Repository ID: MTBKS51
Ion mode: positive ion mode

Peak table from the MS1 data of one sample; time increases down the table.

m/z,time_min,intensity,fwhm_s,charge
401.296,15.19,5.5e1,7,-
672.545,15.19,5.3e1,4,-
475.413,15.20,5.9e1,20,-
557.476,15.20,5.4e1,3,-
561.530,15.20,3.3e1,6,-
243.889,15.20,9.8e1,30,-
524.513,15.20,9.1e1,9,-
530.463,15.20,8.0e1,6,-
542.437,15.20,7.6e1,5,-
490.448,15.20,7.0e1,6,-
519.468,15.20,5.2e1,4,-
357.262,15.20,4.7e1,4,-
703.550,15.20,4.3e1,4,-
650.665,15.20,3.3e1,5,-
542.457,15.21,8.1e1,10,-
521.491,15.21,7.3e1,4,-
606.609,15.21,7.3e1,5,-
483.478,15.21,5.5e1,3,-
634.634,15.21,5.1e1,5,-
531.475,15.21,4.5e1,4,-
282.284,15.21,4.5e1,15,-
526.541,15.21,4.4e1,5,-
428.431,15.21,3.2e1,7,-
602.571,15.22,5.6e1,14,-
582.603,15.22,5.0e1,3,-
488.435,15.22,4.4e1,12,-
568.593,15.22,4.2e1,4,-
183.969,15.22,3.4e1,3,-
445.335,15.23,5.6e1,3,-
559.502,15.23,4.9e1,8,-
394.352,15.23,4.4e1,8,-
567.567,15.23,4.3e1,5,-
163.994,15.23,4.1e1,17,-
313.249,15.23,3.2e1,5,-
834.625,15.23,3.1e1,13,-
282.225,15.23,3.0e1,4,-
113.019,15.24,1.2e2,49,-
465.420,15.24,5.8e1,6,-
747.579,15.24,3.8e1,5,-
568.481,15.24,3.4e1,5,-
241.890,15.25,6.7e1,16,-
439.391,15.25,5.5e1,6,-
760.591,15.25,4.2e1,2,-
409.365,15.25,3.9e1,10,-
470.475,15.26,8.0e1,28,1
542.445,15.26,7.6e1,3,-
533.496,15.26,6.2e1,13,-
507.478,15.26,6.2e1,16,-
379.313,15.26,5.6e1,8,-
101.013,15.26,5.4e1,23,-
469.449,15.26,5.3e1,6,-
499.407,15.26,5.2e1,8,-
349.283,15.26,4.5e1,4,-
674.502,15.26,4.2e1,3,-
354.936,15.26,3.4e1,8,-
287.895,15.26,3.3e1,5,-
617.586,15.26,3.2e1,3,-
520.498,15.26,1.2e2,4,-
556.459,15.26,9.0e1,23,-
115.968,15.26,8.2e1,36,-
564.551,15.26,7.1e1,7,-
672.544,15.26,6.7e1,5,-
519.477,15.26,6.3e1,5,-
636.657,15.26,5.0e1,8,-
559.497,15.26,4.6e1,4,-
286.905,15.26,3.9e1,3,-
635.643,15.26,3.6e1,5,-
638.679,15.26,3.2e1,4,-
366.326,15.27,7.1e1,20,-
594.606,15.27,6.4e1,3,-
313.910,15.27,5.3e1,7,-
555.452,15.27,3.8e1,3,-
621.279,15.27,3.5e1,8,-
103.959,15.27,3.3e1,22,-
678.262,15.27,3.1e1,10,-
552.546,15.28,8.7e1,4,-
566.574,15.28,8.0e1,4,-
580.576,15.28,7.5e1,5,-
493.462,15.28,7.0e1,6,-
165.994,15.28,6.8e1,19,-
746.579,15.28,6.7e1,23,-
596.618,15.28,6.1e1,14,-
608.615,15.28,5.9e1,8,-
453.797,15.28,5.7e1,4,-
475.411,15.28,5.5e1,4,-
158.971,15.28,5.0e1,5,-
537.522,15.28,5.0e1,5,-
111.281,15.28,4.7e1,23,-
357.267,15.28,4.6e1,11,-
451.398,15.28,4.6e1,4,-
486.404,15.28,4.5e1,12,-
585.497,15.28,4.1e1,7,-
489.430,15.28,3.5e1,3,-
717.575,15.28,3.4e1,4,-
577.563,15.28,3.3e1,3,-
112.521,15.29,1.1e2,47,-
546.511,15.29,9.2e1,5,-
383.228,15.29,5.5e1,8,-
595.607,15.29,4.8e1,5,-
648.652,15.29,4.7e1,23,-
575.534,15.29,4.2e1,7,-
686.555,15.29,3.7e1,8,-
690.699,15.29,3.6e1,8,-
524.527,15.30,9.3e1,4,1
669.305,15.30,8.8e1,7,1
592.589,15.30,7.8e1,16,-
445.327,15.30,6.7e1,3,-
481.460,15.30,6.5e1,8,-
468.382,15.30,5.5e1,5,-
503.442,15.30,4.9e1,9,-
149.027,15.30,4.9e1,31,-
391.309,15.30,4.4e1,6,-
449.388,15.30,4.2e1,4,-
644.629,15.30,4.1e1,8,-
551.538,15.30,4.0e1,5,-
415.308,15.30,3.4e1,13,-
532.489,15.31,1.1e2,20,-
669.297,15.31,7.9e1,4,-
464.430,15.31,6.3e1,7,-
456.465,15.31,5.7e1,10,-
632.610,15.31,5.4e1,9,-
582.598,15.31,5.3e1,4,-
436.380,15.31,5.2e1,7,-
673.559,15.31,4.9e1,4,-
489.349,15.31,3.6e1,3,-
438.396,15.31,8.5e1,5,-
142.994,15.31,7.2e1,38,-
491.441,15.31,5.4e1,17,-
646.625,15.31,4.5e1,7,-
245.885,15.31,4.3e1,4,-
455.368,15.31,3.7e1,7,-
302.905,15.31,3.5e1,6,-
100.961,15.31,3.4e1,22,-
492.462,15.32,1.1e2,52,-
478.443,15.32,9.0e1,24,-
571.480,15.32,8.4e1,10,-
498.408,15.32,8.1e1,25,-
423.359,15.32,6.8e1,10,-
507.472,15.32,6.3e1,3,-
554.457,15.32,5.7e1,4,-
451.406,15.32,5.2e1,3,-
575.546,15.32,4.4e1,5,-
411.359,15.32,4.4e1,6,-
149.954,15.32,4.2e1,5,-
678.675,15.32,4.2e1,5,-
473.368,15.32,4.2e1,5,-
460.394,15.32,3.4e1,4,-
546.504,15.33,9.1e1,4,-
100.014,15.33,8.9e1,46,-
454.379,15.33,8.1e1,4,-
628.517,15.33,7.0e1,3,-
517.452,15.33,5.7e1,9,-
419.346,15.33,4.7e1,8,-
660.646,15.33,4.2e1,3,-
569.198,15.33,3.9e1,5,-
446.370,15.33,3.7e1,7,-
537.168,15.33,3.1e1,5,-
495.476,15.34,7.7e1,15,-
544.488,15.34,7.7e1,9,-
674.528,15.34,4.7e1,3,-
747.580,15.34,3.9e1,8,-
707.507,15.34,3.5e1,6,-
584.497,15.35,1.0e2,10,-
504.458,15.35,8.7e1,11,-
554.183,15.35,7.4e1,6,-
602.577,15.35,6.5e1,4,-
336.302,15.35,4.3e1,13,-
703.553,15.35,4.1e1,4,-
556.179,15.35,3.4e1,5,-
141.986,15.36,1.2e2,5,-
598.513,15.36,7.7e1,3,-
484.493,15.36,6.9e1,21,-
634.637,15.36,5.5e1,5,-
256.270,15.36,3.1e1,4,-
336.296,15.36,3.0e1,4,-
548.520,15.37,1.2e2,21,-
113.968,15.37,8.8e1,33,-
608.608,15.37,7.5e1,12,-
165.995,15.37,6.3e1,3,-
515.423,15.37,4.6e1,5,-
629.514,15.37,3.6e1,7,-
575.416,15.37,3.1e1,5,-
506.479,15.37,1.2e2,34,-
572.471,15.37,1.2e2,9,-
468.456,15.37,9.7e1,5,-
445.332,15.37,7.8e1,4,-
549.515,15.37,7.4e1,17,-
533.488,15.37,7.1e1,10,-
464.421,15.37,6.9e1,6,-
537.514,15.37,6.6e1,5,-
636.648,15.37,5.7e1,6,-
435.375,15.37,4.8e1,11,-
439.399,15.37,4.2e1,8,-
393.321,15.37,3.5e1,10,-
529.435,15.38,7.7e1,5,-
662.670,15.38,5.7e1,3,-
630.615,15.38,4.4e1,3,-
433.356,15.38,4.0e1,10,-
676.676,15.38,3.8e1,5,-
590.569,15.39,7.9e1,14,-
